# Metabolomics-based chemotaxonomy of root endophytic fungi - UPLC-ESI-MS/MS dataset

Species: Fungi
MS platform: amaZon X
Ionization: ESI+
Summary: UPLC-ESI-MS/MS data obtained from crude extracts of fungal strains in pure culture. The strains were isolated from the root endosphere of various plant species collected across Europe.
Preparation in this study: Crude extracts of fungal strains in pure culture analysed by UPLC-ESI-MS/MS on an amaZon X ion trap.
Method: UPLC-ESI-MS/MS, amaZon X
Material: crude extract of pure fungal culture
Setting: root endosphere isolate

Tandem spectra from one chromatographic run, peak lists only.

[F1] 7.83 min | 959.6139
strong (>30%): 462.2362 480.2087
medium (5-30%): 426.2784 444.2319 481.1759
weak (<5%): 352.2745 358.1128 376.2027 378.1159 394.2509 398.2410 401.2894 402.1650 408.2253 416.1143 427.2413 445.2607 463.2700 479.2504 479.6824 480.7467 790.2415

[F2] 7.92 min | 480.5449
strong (>30%): 444.2309 462.2387
medium (5-30%): 240.1185 266.0958 394.2233 401.2014 419.2994 426.2403 428.2086 445.2358 446.2780 463.2177 464.2450
weak (<5%): 172.0643 264.1230 268.1646 280.1988 378.1625 395.1882 400.2921 402.2627 410.2473 416.2460 418.3080 420.2187 427.2986 443.2675 461.2363

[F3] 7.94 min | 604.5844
strong (>30%): 586.2231 587.2173
medium (5-30%): 540.2036 568.2191 569.2373 588.2227
weak (<5%): 291.1155 426.2021 444.2060 447.2968 462.1861 465.2727 503.2124 512.0992 522.2684 523.1973 525.1913 526.3199 541.1606 541.9410 542.2489 550.2246 551.2307 552.1523 560.2155 567.3347 570.2739 585.2212

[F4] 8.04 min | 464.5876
strong (>30%): 428.2582 446.2205 447.2631
medium (5-30%): 266.1006 400.1926 401.2076 429.2273 448.2256
weak (<5%): 174.0773 187.1671 221.2175 249.1074 255.1322 280.1650 309.1555 320.2251 360.2330 402.3252 410.2576 412.1948 419.3334 427.1636 430.1972 445.2361

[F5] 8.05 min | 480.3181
strong (>30%): 444.2005 462.2105 463.2195
medium (5-30%): 266.0953 419.2065 426.1866 443.1598 445.2426 446.2489 461.2633 464.2581
weak (<5%): 240.0405 250.1410 253.0816 267.0687 308.2332 342.3030 343.1197 344.2021 378.1143 394.2665 398.2587 399.1679 401.2341 409.2098 416.2042 425.2661 427.2915

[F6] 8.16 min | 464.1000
strong (>30%): 426.2495 444.2478 445.2108
medium (5-30%): 240.1076 398.2567 399.2856 400.2806 408.2167 416.2733 427.2509 428.2530 446.2120 447.2492
weak (<5%): 252.1418 264.1557 266.1406 278.1018 284.1740 292.1674 294.1818 364.1472 368.2128 384.3183 401.2910 402.2582 409.2522 417.2155 429.2290

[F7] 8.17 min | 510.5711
strong (>30%): 299.1839 317.1788 376.2066 394.2471 492.2313 493.2614
medium (5-30%): 300.2025 318.1633 358.2106 377.1869 395.2137 466.2198 494.3263
weak (<5%): 187.1215 211.1598 273.2173 327.0846 359.2365 367.2724 396.2509 424.1937 426.2558 444.3378 445.3197 457.3582 467.2644 475.3363 491.1773

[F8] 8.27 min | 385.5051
strong (>30%): 339.1886 349.1976 367.2395
medium (5-30%): 135.0975 149.1308 159.1423 161.0698 163.1179 173.0573 185.0974 199.1332 201.0999 203.0927 213.1159 215.1462 227.1371 229.2016 231.1248 241.0872 257.1439 281.1631 283.2148 285.1493 291.2249 321.2463 337.2080 350.2615 368.1703

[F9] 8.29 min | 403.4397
strong (>30%): 367.2332 385.2301
medium (5-30%): 339.2007 349.1983 368.2711 386.2789
weak (<5%): 171.0386 177.1761 185.1620 187.0300 199.0513 201.0605 213.1182 221.0631 225.0297 229.0804 235.0668 245.0391 247.0145 255.1718 273.1470 289.1480 307.2030 321.3108 331.2856 337.2015 350.2061 357.2036

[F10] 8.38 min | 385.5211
strong (>30%): 349.2058 367.1945
medium (5-30%): 145.0961 147.0553 159.1670 163.1432 173.1436 175.0777 188.1120 191.1156 204.2175 213.0601 215.0697 225.1171 235.2242 247.9593 255.0770 265.0905 271.1107 285.2578 291.0718 305.1587 321.2194 331.2213 337.2005 350.1909 355.2740 366.2079

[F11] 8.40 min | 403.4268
strong (>30%): 385.1763
medium (5-30%): 161.0980 191.1153 201.0941 204.1158 213.0221 216.0219 219.0312 223.0478 223.9589 239.1832 239.9906 254.1678 259.0433 275.1496 289.1118 307.1261 310.1072 321.2302 327.2383 330.1468 339.2122 349.1764 367.1825 368.2222 384.1587 385.2877 386.1382

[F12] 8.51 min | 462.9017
strong (>30%): 426.2618 444.2290 445.2100 446.2066
medium (5-30%): 398.2336 410.2652 416.2561 427.2535 428.2505 443.2582
weak (<5%): 249.0300 266.1647 278.1236 279.1980 280.0861 281.2145 292.1296 344.1788 362.2188 380.2323 384.2145 399.2320 400.2564 401.2531 408.1339 417.2556 418.2418 425.2965

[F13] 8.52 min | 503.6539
strong (>30%): 393.1687 484.1901 485.1778
medium (5-30%): 328.1461 382.2054 394.1865 395.1996 411.2012 469.2119 470.2044 486.2133
weak (<5%): 303.0742 329.1850 330.1270 368.2134 369.1952 378.1731 396.1363 412.1690 413.1704 419.1743 420.1312 467.2324 468.2250 471.2121 472.1776 483.2861 487.2474

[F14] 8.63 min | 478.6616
strong (>30%): 442.2557 460.2179
medium (5-30%): 396.2326 414.2054 424.1753 443.2416 444.2219 461.2078 462.1941
weak (<5%): 240.1551 252.1597 264.1875 268.1131 278.1467 307.1058 334.2008 344.1729 346.0933 358.1901 376.1560 377.1805 394.2033 398.2159 415.2418 416.2832 425.2224 426.2957 432.3385

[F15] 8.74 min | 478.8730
strong (>30%): 426.2227 444.2223 462.2104
medium (5-30%): 252.1277 264.1118 278.1511 332.2169 342.1431 344.1537 358.2086 376.2032 394.2188 398.2253 400.2343 408.1956 416.2310 442.1967 460.2415 461.2690
weak (<5%): 240.1241 296.2112 306.1591 320.2241 384.2617 390.2474 417.1822 434.2675 445.2484

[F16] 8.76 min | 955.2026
strong (>30%): 480.1990 917.2656 935.4716
medium (5-30%): 264.0221 462.1693 466.1479 473.2990 474.2382 475.1848 479.1463 481.1169 502.1844 511.1159 549.3682 664.2096 664.5577 732.8344 805.3353 816.1782 844.3035 844.9395 854.2725 856.3207 868.2965 919.5845 935.0909 935.9821 936.4677

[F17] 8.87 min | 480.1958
strong (>30%): 444.2090 460.2329 462.2267 463.2520
medium (5-30%): 358.2305 376.1791 394.2390 398.2968 399.2646 408.2042 414.1815 416.2417 424.2809 426.2503 427.2625 442.2465 443.2703 445.2180 461.2092
weak (<5%): 240.1216 264.1487 278.1555 359.3011 395.2515 409.2960 417.2495 425.2382 432.2182

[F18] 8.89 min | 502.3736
strong (>30%): 393.1776 398.1812 416.1994 482.2345 484.2129 485.2293
medium (5-30%): 326.1640 327.1535 329.1880 375.1603 385.1391 391.1793 394.1772 399.2005 411.1954 417.2025 420.0715 456.2248 457.1497 458.1935 466.1496 466.3715 467.1667 469.1896 470.2616 472.1905 483.2441 486.1959

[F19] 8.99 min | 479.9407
strong (>30%): 442.2136 444.2327 460.2250 461.2310 462.2262
medium (5-30%): 240.1350 266.1223 358.1739 360.1914 376.1992 394.2411 398.2407 408.1998 414.2389 416.2564 424.1975 426.2838 443.2318 445.2747 463.2396
weak (<5%): 252.1450 264.0834 344.1921 378.1902 396.2227 399.2151 415.1976 432.1782

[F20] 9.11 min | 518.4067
strong (>30%): 184.0330 500.2529
medium (5-30%): 501.2798
weak (<5%): 185.0288 241.1154 256.8689 342.0896 387.0219 431.1155 436.3047 446.3239 464.3748 472.8865 473.1895 485.6794 487.4606 488.3079 488.5166 498.1156 499.1916 502.1999

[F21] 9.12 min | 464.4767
strong (>30%): 428.2292 446.2092 447.2099
medium (5-30%): 400.2290 429.2480 445.2190 448.3552
weak (<5%): 225.0706 266.0979 270.1505 291.0786 307.2516 319.2059 328.1783 347.1688 399.2094 401.1915 402.2935 403.2757 409.1726 410.1413 411.2762 417.2510 418.2317 419.1972 427.2542 428.5188 430.1953

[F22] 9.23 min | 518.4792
strong (>30%): 184.0466 500.2996
medium (5-30%): 501.2881
weak (<5%): 184.9337 330.1754 457.1999 482.3944 487.2782 498.2824 499.4021 502.2469

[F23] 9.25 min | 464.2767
strong (>30%): 444.2431 445.2306 446.2267 447.2463
medium (5-30%): 271.1798 400.2564 426.1926 427.2065 428.2452 429.2396 448.2362
weak (<5%): 171.1165 203.1468 229.0345 253.1581 266.1501 278.0708 307.2662 319.1831 398.1503 399.1596 408.2347 410.2570 411.3173 416.2600 421.1082 430.3233 437.3254

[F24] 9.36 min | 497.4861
strong (>30%): 331.1022 332.1071 333.1404 371.1813 421.1845 453.2096 479.2327 481.2057
medium (5-30%): 187.0675 203.0090 257.0453 258.9716 272.0901 283.0643 285.1033 334.1755 359.2312 372.1745 387.2550 397.3185 399.2913 422.1899 435.2407 442.2128 460.2568 465.1798 478.1245 480.2137

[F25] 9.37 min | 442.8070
strong (>30%): 407.2420 423.2818 424.2563 425.3109
medium (5-30%): 175.0972 231.1513 243.1226 255.1911 257.0774 261.0708 275.1961 281.0768 283.1179 285.1187 297.1174 301.1662 319.2152 325.1653 335.1385 337.1768 349.2345 389.2402 395.3341 397.2413 405.2524 406.2312 408.1281 426.2730

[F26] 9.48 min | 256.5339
strong (>30%): 175.1471 177.9588 213.0221 220.0222 236.8640 237.1030
medium (5-30%): 133.1454

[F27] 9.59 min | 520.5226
strong (>30%): 184.0443 502.3448
medium (5-30%): 503.2978
weak (<5%): 185.0218 186.0477 503.8910 504.2309

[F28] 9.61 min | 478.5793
strong (>30%): 442.2364 460.1914
medium (5-30%): 240.1509 258.1581 296.1893 337.2869 371.1613 396.2736 406.2219 414.2409 415.2395 424.2231 425.2268 432.2324 443.2239 461.2028
weak (<5%): 186.2236 264.1666 278.1686 338.2844 376.2847 382.1577 398.2441 400.1243 416.2718 433.2667 444.2259 462.2552

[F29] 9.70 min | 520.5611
strong (>30%): 184.0420 502.2973
medium (5-30%): 185.0442 503.2896
weak (<5%): 327.1318 331.1465 351.1658 356.3429 398.0219 409.1200 416.2411 439.2581 501.2450 504.2946

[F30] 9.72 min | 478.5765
strong (>30%): 442.2185 460.2144
medium (5-30%): 337.2349 338.2449 396.2188 414.2066 424.1732 425.2010 432.2359 443.2148 444.1508 459.2552 461.2272 462.2038
weak (<5%): 240.0888 256.0927 259.1285 264.0798 278.1478 279.1007 284.1378 397.1844 398.2846 400.1400 415.1888 418.2884 426.1948 433.0695

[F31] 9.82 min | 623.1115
strong (>30%): 621.3579
medium (5-30%): 299.1569 349.1186 419.2042 469.1773 551.1068 603.2478
weak (<5%): 192.9757 263.1063 313.0058 347.1366 369.1250 423.2188 424.2608 429.3014 456.4136 468.2283 477.1148 481.2367 495.2279 536.2047 569.1967 577.1288 586.3329 594.3379 594.7488 604.2063 605.2361

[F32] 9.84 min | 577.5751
strong (>30%): 541.2329 542.2660 559.2343 560.2747
medium (5-30%): 440.1675 450.2297 468.2390 516.2843 523.1351 524.2228 525.2557 543.2427 561.3002
weak (<5%): 265.2369 422.2575 424.2812 441.2981 444.0619 451.2592 452.0757 469.1952 487.2321 497.3286 515.1827 517.2111 518.9916 554.4614 558.3833

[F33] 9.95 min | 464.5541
strong (>30%): 446.2379
medium (5-30%): 400.2248 403.2693 428.2100 429.2216 447.2205
weak (<5%): 240.1432 253.1595 267.0403 268.2138 332.2167 362.1751 363.2353 385.2634 386.3193 401.1810 404.2416 410.2174 411.2713 448.1744

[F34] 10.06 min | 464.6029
strong (>30%): 446.2500
medium (5-30%): 403.2918 404.2879 428.2140 429.2424 447.2102
weak (<5%): 240.1176 254.1221 278.1521 362.2504 385.2171 386.2674 400.2169 401.2876 402.2852 410.2410 411.2212 430.2910 445.2265 448.2312

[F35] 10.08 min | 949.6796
strong (>30%): 486.2277
medium (5-30%): 472.2326 483.2187 484.2402 487.2284 885.3457 911.4800 912.4666 929.5093 930.4709
weak (<5%): 468.2302 485.2375 488.2281 675.4180 869.5983 875.5474 883.8207 884.2894 886.3116 893.5057 894.4337 901.9472 907.5021 910.5095 913.5031 928.4294 931.5881 932.3870

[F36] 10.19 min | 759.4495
strong (>30%): 297.0806 397.1236 741.2668 742.2783
medium (5-30%): 398.1038 399.1569 439.1388 455.1425 469.1673 541.2223 659.2449 660.2471 743.2584
weak (<5%): 298.0857 317.1436 383.1432 456.0892 467.2221 470.3513 485.1083 499.1896 641.2130 669.2188 670.0522 697.3173 699.1841 740.3848 740.6089

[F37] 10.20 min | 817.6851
strong (>30%): 355.1221 413.1693 427.1762 717.2811 799.3461
medium (5-30%): 255.0404 341.1126 356.1155 368.0162 414.1126 428.2119 485.1625 499.1384 504.1760 522.1954 527.1426 599.2531 617.2845 699.1964 703.2834 704.2882 718.2687 719.2352 770.3217 781.3979 797.4953 798.3657 800.3297

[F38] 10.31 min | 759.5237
strong (>30%): 369.1271 383.1583 397.1434 455.1543 659.2166 741.3124 742.3517
medium (5-30%): 269.0511 297.0533 317.2029 370.1478 385.1411 398.1310 441.2060 456.2133 463.2343 469.2119 499.1299 527.1732 627.2493 645.2381 646.3232 660.2055 711.5222 712.7879 723.3971 739.4883 740.4028

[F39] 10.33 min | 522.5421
strong (>30%): 184.0297 504.3197
medium (5-30%): 184.9664 505.2778 506.3041
weak (<5%): 191.0706 193.0775 233.0804 251.0723 267.0935 268.1172 274.1154 275.2595 379.0531 391.1844 427.6511 447.2326 460.1469 466.1157 476.3030 477.2406 479.1469 480.1735 481.0840 501.5107 503.0565 512.6782 513.2413

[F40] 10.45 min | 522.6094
strong (>30%): 184.0338 504.3260 505.3355
medium (5-30%): 461.2072 506.3291
weak (<5%): 185.0526 207.0807 384.1425 392.2183 447.1423 460.2088 476.0788 478.2449 479.1198 480.0292 503.3566 504.8986

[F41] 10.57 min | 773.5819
strong (>30%): 397.1288 411.1543
medium (5-30%): 297.0618 311.0938 398.1569 412.1485 455.1132 469.1285 481.1072 483.1771 499.1819 500.1574 555.1735 556.1624 655.1944 673.2713 674.2429 753.4656 754.4511 755.3198 756.2776
weak (<5%): 298.1139 399.1076 513.1027 636.3974 659.2933 692.5385 757.2419

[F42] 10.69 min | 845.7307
strong (>30%): 455.1519
medium (5-30%): 283.0617 341.0780 383.1222 413.1962 456.1549 485.1839 745.2961 827.3479
weak (<5%): 342.1436 384.1714 414.1144 414.3292 425.1142 426.1649 457.1469 467.1874 527.1870 585.2264 628.2959 685.3154 703.1472 727.2405 736.7094 746.2367 747.1923 828.2740 834.2720

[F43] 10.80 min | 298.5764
strong (>30%): 183.1092 279.1583
medium (5-30%): 166.0506 261.1786 280.0826
weak (<5%): 140.8343 146.0845 151.1158 154.9595 159.1057 179.1476 180.0240 183.9902 184.1816 188.9588 193.1159 203.0218 215.0843 223.1780 237.1469 243.1779 244.2096 245.1779 251.0387 265.0217 265.3067 269.0493 281.1992

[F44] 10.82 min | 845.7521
strong (>30%): 369.1604 427.1860 441.2034 455.1670 731.2958 745.2795 824.4186 825.4257 827.3597
medium (5-30%): 355.1655 370.1493 383.1517 413.0957 428.1611 442.1891 456.1861 513.1650 613.2021 727.3599 732.2706 746.2762 747.3104 799.3187 806.4086 807.3765 824.6487 826.3712 828.4266

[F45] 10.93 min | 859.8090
strong (>30%): 397.1638 455.1565 469.1620 759.2651
medium (5-30%): 283.1057 355.1599 383.1597 398.1674 413.1569 425.1523 456.1592 457.1940 470.1537 499.1056 599.1962 641.1948 760.3221 841.3162 842.3596
weak (<5%): 297.0932 341.1566 356.1116 427.2305 428.1928 485.1603 527.1135 541.1244 843.3128

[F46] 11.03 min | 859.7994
strong (>30%): 397.1729 455.1503 469.1428 759.3273
medium (5-30%): 283.0360 297.1012 355.1218 383.1398 398.1531 413.1271 439.2086 456.1845 470.1573 499.1151 841.3459 842.2924
weak (<5%): 284.1021 341.0983 414.1145 425.1667 426.0845 457.1600 485.1227 527.1451 541.2240 585.2218 741.1466 760.3107

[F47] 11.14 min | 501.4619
strong (>30%): 483.3600 484.3602
medium (5-30%): 196.0530 301.0531 343.1719 353.1960 371.1887 372.2094 373.1261 387.2943 392.0510 456.1047 461.6805 469.2322 481.2578 482.3028 485.2842 497.2526
weak (<5%): 240.9282 250.9905 295.2405 298.1157 355.0402 377.3032 417.1469 441.4245 465.3831 466.4919

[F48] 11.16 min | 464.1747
strong (>30%): 444.3237 446.2357
medium (5-30%): 307.3170 426.4018 427.4130 428.2472 429.2464 445.3509 447.2339
weak (<5%): 240.1624 264.1469 282.2510 283.1267 286.1577 308.3091 320.2002 337.1269 385.3364 398.2553 400.2367 408.3166 411.3533 418.2621

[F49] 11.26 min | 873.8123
strong (>30%): 297.1134 397.1653 411.1846 455.1440 469.1690 773.3176 855.3588
medium (5-30%): 283.0941 298.0745 355.1860 369.1727 383.1656 398.1778 412.1589 413.1531 427.1711 428.2263 439.1414 456.2180 470.1703 499.1291 513.1389 655.1998 755.3070 759.3023 774.3252 856.3801 857.3909

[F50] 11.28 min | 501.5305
strong (>30%): 257.0122 361.1783 391.1842 443.0628 443.5206 445.3032 463.8622 465.0769 469.5322 482.1431 483.2815
medium (5-30%): 335.2406 359.1745 371.2107 403.3042 416.3344 420.9995 421.3074 422.0618 432.1782 439.3656 460.0844 482.4022 482.5527 485.1336 497.8830 499.2720 499.8967

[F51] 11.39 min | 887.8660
strong (>30%): 383.1689 455.1648
medium (5-30%): 283.1052 384.1546 425.1517 456.1582 485.1525 527.1649 627.2035 869.3215 870.3441
weak (<5%): 284.1113 426.1197 453.1557 457.1905 469.0899 509.0857 528.1003 628.1583 727.2761 827.3082 871.3314
